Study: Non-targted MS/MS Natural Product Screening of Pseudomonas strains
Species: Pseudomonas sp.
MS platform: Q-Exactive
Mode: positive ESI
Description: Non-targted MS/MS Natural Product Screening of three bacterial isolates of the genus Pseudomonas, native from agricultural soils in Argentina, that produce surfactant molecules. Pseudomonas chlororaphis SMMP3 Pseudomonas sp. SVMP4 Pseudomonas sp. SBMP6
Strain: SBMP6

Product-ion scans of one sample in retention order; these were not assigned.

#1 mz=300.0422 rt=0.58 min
major [above 20% of base peak] | 190.9887, 231.0200, 249.0305
minor [below 20%] | 162.9938, 172.9780, 213.0079, 218.9837, 253.9317, 254.0352, 277.0256

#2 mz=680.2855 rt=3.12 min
major [above 20% of base peak] | 680.2856
minor [below 20%] | 170.8516, 326.3168, 446.2015, 492.2043, 503.2228, 547.2492, 593.2516
